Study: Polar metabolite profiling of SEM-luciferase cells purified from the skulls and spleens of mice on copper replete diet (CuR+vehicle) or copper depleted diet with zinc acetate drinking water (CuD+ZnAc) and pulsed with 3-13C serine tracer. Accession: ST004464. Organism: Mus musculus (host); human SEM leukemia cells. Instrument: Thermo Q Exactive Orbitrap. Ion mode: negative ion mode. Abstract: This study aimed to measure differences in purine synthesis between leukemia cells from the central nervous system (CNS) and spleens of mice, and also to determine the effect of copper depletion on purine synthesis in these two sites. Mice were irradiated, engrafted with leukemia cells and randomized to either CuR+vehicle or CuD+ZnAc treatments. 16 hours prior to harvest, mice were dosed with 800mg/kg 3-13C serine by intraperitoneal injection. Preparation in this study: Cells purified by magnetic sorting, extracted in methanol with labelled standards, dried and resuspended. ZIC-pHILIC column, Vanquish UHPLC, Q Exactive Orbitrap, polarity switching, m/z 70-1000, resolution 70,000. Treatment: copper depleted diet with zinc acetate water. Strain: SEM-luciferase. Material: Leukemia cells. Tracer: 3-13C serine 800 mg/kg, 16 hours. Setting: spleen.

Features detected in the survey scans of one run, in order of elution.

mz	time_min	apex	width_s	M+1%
350.017	1.91	1.4e6	25	-
819.563	1.91	9.0e5	33	-
179.018	1.91	8.5e5	23	-
551.958	1.91	6.9e5	13	-
154.996	1.91	6.2e5	17	-
193.160	1.91	6.1e5	9	-
764.569	1.91	6.0e5	25	-
74.025	1.91	5.3e5	52	-
237.077	1.91	4.7e5	80	-
508.976	1.91	4.4e5	16	-
166.015	1.91	3.8e5	38	-
255.088	1.91	3.8e5	15	-
225.011	1.91	3.4e5	15	-
236.484	1.91	3.0e5	9	-
283.138	1.91	2.8e5	9	-
349.978	1.93	1.9e6	18	-
212.003	1.93	1.4e6	24	-
336.022	1.93	1.4e6	25	-
458.971	1.93	1.4e6	21	-
498.290	1.93	1.2e6	16	-
271.228	1.93	1.1e6	23	-
639.902	1.93	9.7e5	13	-
290.991	1.93	6.8e5	24	-
285.208	1.93	6.6e5	28	-
226.028	1.93	5.7e5	20	-
584.359	1.93	5.4e5	20	-
221.155	1.93	4.8e5	37	-
172.143	1.93	4.7e5	21	-
423.228	1.93	4.1e5	18	-
456.975	1.95	3.1e6	16	-
308.982	1.95	2.9e6	24	-
259.985	1.95	1.7e6	22	-
352.982	1.95	1.5e6	21	-
298.157	1.95	1.2e6	35	-
269.140	1.95	1.1e6	23	-
251.483	1.95	1.0e6	14	-
337.014	1.95	9.3e5	21	-
388.062	1.95	8.3e5	20	-
168.967	1.95	8.3e5	23	-
394.008	1.95	6.9e5	23	-
299.260	1.95	6.2e5	21	-
327.191	1.95	5.9e5	32	-
351.005	1.95	5.8e5	24	-
522.239	1.95	4.9e5	13	-
313.239	1.95	4.6e5	23	-
763.210	1.95	4.1e5	8	-
848.606	1.95	4.1e5	58	-
353.217	1.95	4.0e5	12	-
323.170	1.95	3.6e5	15	-
187.098	1.95	3.1e5	11	-
129.056	1.95	2.9e5	6	-
135.030	1.97	1.7e6	5	-
269.213	1.97	1.3e6	35	-
297.244	1.97	9.5e5	30	-
213.186	1.97	9.2e5	25	-
332.975	1.97	8.9e5	11	-
410.979	1.97	8.4e5	20	-
749.194	1.97	6.8e5	23	-
505.971	1.97	6.3e5	15	-
319.229	1.97	6.3e5	23	-
735.177	1.97	5.7e5	26	-
499.102	1.97	5.7e5	13	-
257.213	1.97	3.6e5	16	-
597.015	1.97	3.6e5	15	-
200.174	1.97	3.5e5	14	-
299.150	1.97	3.3e5	33	-
341.207	1.97	3.1e5	29	-
256.192	1.97	2.9e5	7	-
252.482	1.97	2.8e5	13	-
862.561	1.97	2.7e5	15	-
120.057	1.97	2.5e5	7	-
350.985	1.99	1.8e6	18	-
224.003	1.99	1.7e6	22	-
503.974	1.99	1.3e6	18	-
273.478	1.99	6.8e5	14	-
255.197	1.99	6.6e5	21	-
376.975	1.99	6.1e5	16	-
234.065	1.99	5.5e5	10	-
615.027	1.99	4.0e5	28	-
379.204	1.99	3.9e5	16	-
333.208	1.99	3.9e5	10	-
262.065	1.99	3.9e5	14	-
315.198	1.99	3.6e5	18	-
838.566	1.99	3.4e5	14	-
94.226	1.99	3.3e5	14	-
327.219	1.99	3.0e5	11	-
86.025	1.99	2.9e5	13	-
91.022	1.99	2.8e5	14	-
354.963	2.01	8.7e5	13	-
507.983	2.01	8.7e5	23	-
253.145	2.01	6.2e5	20	-
277.991	2.01	6.1e5	15	-
201.114	2.01	5.8e5	22	-
215.166	2.01	5.1e5	16	-
211.098	2.01	4.6e5	51	-
768.554	2.01	4.4e5	12	-
335.224	2.01	3.9e5	15	-
255.161	2.01	3.9e5	17	-
306.996	2.01	3.9e5	8	-
156.996	2.01	3.4e5	18	-
